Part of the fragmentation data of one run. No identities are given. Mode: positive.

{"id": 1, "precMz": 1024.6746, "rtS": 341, "peak_mz": [830.5671, 1024.6754, 184.0734, 520.5102, 1006.6540, 844.6298, 264.2691, 538.5154], "relInt": [100, 12, 7, 6, 6, 3, 3, 3]}

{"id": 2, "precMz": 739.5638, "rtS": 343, "peak_mz": [739.5706, 680.4902, 737.2079, 184.0750, 556.5290, 556.5005, 598.4886, 704.5815, 146.9821], "relInt": [100, 23, 12, 9, 8, 8, 5, 4, 1]}

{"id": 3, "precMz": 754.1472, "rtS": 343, "peak_mz": [184.0744, 527.3258], "relInt": [100, 26]}

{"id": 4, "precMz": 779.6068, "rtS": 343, "peak_mz": [720.4654, 596.4713, 184.0724, 595.4653, 719.4562, 146.9826, 574.4867, 720.5069, 573.4852], "relInt": [100, 98, 41, 21, 17, 16, 16, 5, 5]}

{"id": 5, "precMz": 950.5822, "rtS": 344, "peak_mz": [756.5538, 950.5804, 184.0728], "relInt": [100, 24, 11]}

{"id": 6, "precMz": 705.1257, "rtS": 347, "peak_mz": [184.0740, 185.0768, 125.0004, 86.0985, 686.5676], "relInt": [100, 18, 5, 3, 3]}

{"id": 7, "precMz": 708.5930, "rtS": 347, "peak_mz": [708.5879, 184.0745, 186.0778, 185.0774, 187.0802, 124.9999, 187.1006, 188.0842], "relInt": [100, 21, 18, 12, 7, 2, 1, 1]}

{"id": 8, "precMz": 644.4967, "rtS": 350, "peak_mz": [520.5095, 626.4906, 502.5008, 264.2682, 236.2348, 644.4901, 626.5280, 280.2617, 135.1154, 264.2958], "relInt": [100, 93, 74, 60, 19, 18, 18, 7, 3, 2]}

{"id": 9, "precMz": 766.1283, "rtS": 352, "peak_mz": [184.0730, 756.5547, 726.5705, 125.0008, 496.3258, 583.4715, 758.5422, 756.5292], "relInt": [100, 11, 11, 8, 5, 4, 3, 3]}

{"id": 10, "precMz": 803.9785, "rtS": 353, "peak_mz": [184.0729, 782.5640, 745.5639, 125.0005, 744.5529, 599.5148, 620.4751, 502.3259, 783.5867, 520.3431, 774.0482, 502.3517, 745.4887, 185.0812], "relInt": [100, 68, 37, 9, 8, 6, 6, 6, 5, 5, 4, 3, 3, 2]}

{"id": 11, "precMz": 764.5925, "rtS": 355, "peak_mz": [623.5025, 184.0739, 706.5341, 337.2719, 579.5312, 526.3394, 762.1312, 124.9997], "relInt": [100, 69, 50, 9, 6, 3, 2, 2]}

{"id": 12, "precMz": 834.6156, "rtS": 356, "peak_mz": [184.0736, 776.5807, 689.4993, 185.0765, 734.5028, 647.4482, 678.4768, 649.4712, 651.5283, 788.5789, 831.9369, 186.0779, 832.0214, 578.3827], "relInt": [100, 71, 49, 10, 7, 6, 6, 6, 5, 5, 4, 4, 4, 4]}

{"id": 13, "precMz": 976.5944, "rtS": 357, "peak_mz": [782.5698, 976.5969, 184.0729], "relInt": [100, 24, 12]}

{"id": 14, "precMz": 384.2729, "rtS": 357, "peak_mz": [384.2729, 162.9478, 375.2672, 262.2543, 222.0204, 118.9218, 345.7394, 240.0284, 264.2642, 253.1595, 104.1071, 86.0983, 375.2921, 136.9324], "relInt": [100, 33, 25, 13, 10, 6, 4, 3, 3, 3, 3, 3, 2, 2]}

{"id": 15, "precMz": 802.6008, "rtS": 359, "peak_mz": [744.5565, 619.4722, 184.0745, 743.4620, 219.1783, 597.4932, 220.1813, 86.0988], "relInt": [100, 45, 36, 31, 6, 5, 3, 2]}

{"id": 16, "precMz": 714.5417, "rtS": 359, "peak_mz": [573.4877, 714.5355, 184.0742], "relInt": [100, 81, 18]}

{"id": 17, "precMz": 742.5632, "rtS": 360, "peak_mz": [742.5721, 184.0737, 601.5089, 185.0793, 734.5539, 496.3413, 600.5104, 186.0809, 125.0011, 734.5902], "relInt": [100, 53, 30, 17, 6, 5, 4, 4, 3, 2]}

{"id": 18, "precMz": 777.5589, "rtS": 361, "peak_mz": [636.5057, 184.0739, 718.5329, 185.0783, 718.4937, 594.5168, 732.5538], "relInt": [100, 95, 18, 13, 9, 8, 5]}

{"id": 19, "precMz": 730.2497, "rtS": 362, "peak_mz": [184.0737, 711.5814, 124.9999, 728.2725, 166.0631, 86.1004], "relInt": [100, 6, 5, 3, 3, 2]}

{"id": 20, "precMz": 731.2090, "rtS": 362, "peak_mz": [184.0739, 185.0744, 125.0005, 86.1023, 60.0810, 728.2858], "relInt": [100, 18, 6, 3, 2, 2]}

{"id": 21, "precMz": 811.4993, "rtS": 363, "peak_mz": [806.5665, 184.0733, 185.0755, 186.0779, 125.0003, 184.8560, 623.5037, 550.3282, 496.3326, 478.3249, 166.0632, 187.0825, 626.5187, 184.9671], "relInt": [100, 84, 22, 18, 14, 8, 8, 7, 6, 5, 5, 5, 4, 3]}

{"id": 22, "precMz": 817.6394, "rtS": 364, "peak_mz": [184.0730, 806.5715, 769.4702, 550.3257, 645.4885, 185.0749, 808.5712, 759.5628, 634.4863, 810.5846, 86.0991, 759.5848, 769.5096], "relInt": [100, 82, 27, 20, 9, 9, 5, 5, 5, 5, 4, 4, 3]}

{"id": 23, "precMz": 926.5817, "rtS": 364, "peak_mz": [732.5529, 926.5858, 184.0734], "relInt": [100, 24, 16]}

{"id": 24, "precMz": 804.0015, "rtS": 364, "peak_mz": [184.0730, 783.5937, 782.5634, 185.0742, 86.1041, 186.0773], "relInt": [100, 20, 10, 7, 3, 2]}

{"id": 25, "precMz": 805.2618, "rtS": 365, "peak_mz": [184.0726], "relInt": [100]}

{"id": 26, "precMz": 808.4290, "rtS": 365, "peak_mz": [184.0739, 185.0763, 186.0775, 806.0153, 125.0003], "relInt": [100, 28, 10, 7, 4]}

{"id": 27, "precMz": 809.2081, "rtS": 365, "peak_mz": [184.0735, 185.0761, 186.0778, 125.0011, 86.0984], "relInt": [100, 26, 10, 6, 2]}

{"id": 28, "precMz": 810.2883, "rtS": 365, "peak_mz": [184.0730, 185.0766, 186.0808, 808.5792, 125.0003, 806.9920, 86.1002, 807.5828, 127.0071, 498.3465], "relInt": [100, 39, 17, 15, 9, 8, 6, 6, 4, 3]}

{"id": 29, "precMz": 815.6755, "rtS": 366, "peak_mz": [806.5684, 807.5707, 184.0729, 458.2338, 185.0762, 756.4784], "relInt": [100, 95, 39, 3, 3, 2]}

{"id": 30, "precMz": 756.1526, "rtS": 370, "peak_mz": [184.0717, 185.0757, 124.9963], "relInt": [100, 29, 4]}

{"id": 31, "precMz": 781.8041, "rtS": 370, "peak_mz": [184.0735, 722.4802, 598.4895, 576.5133, 125.0004, 763.5990, 597.4799, 146.9805, 779.1406, 761.5708, 721.4650], "relInt": [100, 23, 16, 4, 3, 3, 3, 2, 2, 2, 2]}

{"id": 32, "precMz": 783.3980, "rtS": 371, "peak_mz": [184.0739, 185.0764, 781.0848, 125.0006], "relInt": [100, 16, 6, 4]}

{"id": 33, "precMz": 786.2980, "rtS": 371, "peak_mz": [184.0745, 185.0757, 186.0764, 186.0949, 125.0017], "relInt": [100, 47, 29, 10, 6]}

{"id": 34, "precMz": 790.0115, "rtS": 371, "peak_mz": [478.3316, 526.3240, 184.0827, 599.4840, 502.3450], "relInt": [100, 67, 42, 41, 9]}

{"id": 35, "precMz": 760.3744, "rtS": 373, "peak_mz": [184.0739, 185.0764, 186.0776, 125.0004, 758.1647], "relInt": [100, 28, 10, 5, 4]}

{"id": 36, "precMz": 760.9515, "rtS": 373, "peak_mz": [184.0741, 185.0767, 186.0781, 125.0005, 758.1615, 86.0986], "relInt": [100, 33, 13, 5, 5, 2]}

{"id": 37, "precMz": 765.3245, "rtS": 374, "peak_mz": [624.5073, 623.5023], "relInt": [100, 38]}

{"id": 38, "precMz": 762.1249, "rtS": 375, "peak_mz": [184.0737, 185.0768, 186.0780, 125.0012, 759.1822, 187.0820, 86.0982], "relInt": [100, 41, 27, 6, 4, 4, 3]}

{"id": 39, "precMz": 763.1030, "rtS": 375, "peak_mz": [184.0732, 186.0786, 185.0775, 623.5035, 187.0809, 761.5759, 577.5328, 498.3646, 124.9968], "relInt": [100, 60, 53, 21, 16, 6, 6, 4, 4]}

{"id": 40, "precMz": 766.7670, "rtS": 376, "peak_mz": [625.5106, 184.0737, 624.5081, 623.5031], "relInt": [100, 19, 12, 9]}

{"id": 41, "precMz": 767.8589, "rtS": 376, "peak_mz": [626.5163, 184.0737, 758.5695, 759.5682, 624.5042, 625.5123, 185.0757, 759.6003, 124.9996], "relInt": [100, 93, 56, 44, 21, 18, 10, 10, 3]}

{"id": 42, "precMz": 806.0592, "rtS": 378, "peak_mz": [784.5837, 184.0738, 125.0010, 785.5947, 522.3547, 806.0614, 601.5225, 502.3371, 747.5145, 166.0622, 623.5098, 184.8557, 786.5770, 504.3562], "relInt": [100, 100, 17, 14, 13, 9, 8, 7, 6, 6, 4, 4, 4, 4]}

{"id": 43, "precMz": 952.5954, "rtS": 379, "peak_mz": [758.5692, 952.6028, 184.0733], "relInt": [100, 19, 11]}

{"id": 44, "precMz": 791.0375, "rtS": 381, "peak_mz": [184.0734, 649.5178, 124.9999, 550.3243, 650.5208, 86.0973, 788.1013], "relInt": [100, 33, 5, 3, 2, 2, 2]}

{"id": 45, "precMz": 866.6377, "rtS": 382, "peak_mz": [808.5851, 866.6331, 184.0733, 806.5432], "relInt": [100, 17, 15, 3]}

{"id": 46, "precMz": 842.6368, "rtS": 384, "peak_mz": [784.5835, 842.6312, 184.0733], "relInt": [100, 22, 19]}

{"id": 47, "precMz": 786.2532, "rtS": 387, "peak_mz": [184.0733, 185.0765, 124.9998, 783.0920], "relInt": [100, 19, 5, 3]}

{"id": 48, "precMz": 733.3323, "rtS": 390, "peak_mz": [184.0733, 185.0755, 731.6075, 124.9999, 714.5970, 186.0777, 166.0631, 86.0998], "relInt": [100, 18, 16, 10, 5, 4, 3, 2]}

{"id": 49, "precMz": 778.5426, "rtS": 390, "peak_mz": [637.5176, 778.5409, 184.0723, 579.5352, 601.5126, 502.3308, 125.0021, 579.5184, 480.3488, 731.6093], "relInt": [100, 70, 41, 12, 6, 5, 4, 2, 2, 2]}

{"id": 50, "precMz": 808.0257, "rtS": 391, "peak_mz": [184.0733, 125.0014, 789.6237, 185.0770, 624.5000], "relInt": [100, 4, 4, 3, 3]}

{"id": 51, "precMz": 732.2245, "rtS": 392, "peak_mz": [184.0738, 124.9995, 185.0753, 729.3170, 713.6105, 729.2693, 86.0983], "relInt": [100, 7, 5, 4, 4, 3, 3]}

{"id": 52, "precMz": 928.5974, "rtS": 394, "peak_mz": [734.5699, 928.5935, 184.0717], "relInt": [100, 24, 14]}

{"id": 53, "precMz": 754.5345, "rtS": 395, "peak_mz": [613.5189, 754.5323, 184.0744, 327.2912, 695.5245, 744.5856, 125.0019, 253.2634, 744.6164], "relInt": [100, 50, 48, 10, 9, 8, 3, 2, 2]}

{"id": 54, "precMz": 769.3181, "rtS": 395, "peak_mz": [184.0734, 760.5853, 185.0771, 125.0008, 767.1648], "relInt": [100, 43, 7, 7, 2]}

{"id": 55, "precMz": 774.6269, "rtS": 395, "peak_mz": [385.2738, 390.2761, 184.0734, 633.5234, 185.0768, 508.2818, 292.2986, 756.5309, 186.0781, 772.0887], "relInt": [100, 50, 28, 22, 8, 6, 3, 3, 3, 2]}

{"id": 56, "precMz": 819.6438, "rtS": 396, "peak_mz": [184.0732, 761.5883, 185.0765, 760.5891, 817.0018, 124.9995], "relInt": [100, 47, 13, 4, 3, 2]}

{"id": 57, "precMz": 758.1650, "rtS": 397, "peak_mz": [184.0738, 125.0004, 739.6107, 86.0985], "relInt": [100, 4, 3, 3]}

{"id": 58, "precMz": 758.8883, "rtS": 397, "peak_mz": [184.0743, 185.0770, 740.6153, 756.2206, 125.0004], "relInt": [100, 19, 5, 3, 3]}

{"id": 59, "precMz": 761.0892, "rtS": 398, "peak_mz": [184.0743, 125.0008, 758.1750, 86.0989], "relInt": [100, 8, 5, 4]}

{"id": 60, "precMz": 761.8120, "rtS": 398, "peak_mz": [184.0733, 185.0753, 759.1745, 125.0004, 184.8562, 184.9662, 497.3427, 86.0988, 496.3390, 578.5209, 185.8230, 166.0628, 505.3468], "relInt": [100, 34, 20, 12, 8, 7, 5, 5, 4, 3, 3, 3, 3]}

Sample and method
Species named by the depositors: Homo sapiens/Rattus norvegicus
Sample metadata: method: QTOF positive mode
Data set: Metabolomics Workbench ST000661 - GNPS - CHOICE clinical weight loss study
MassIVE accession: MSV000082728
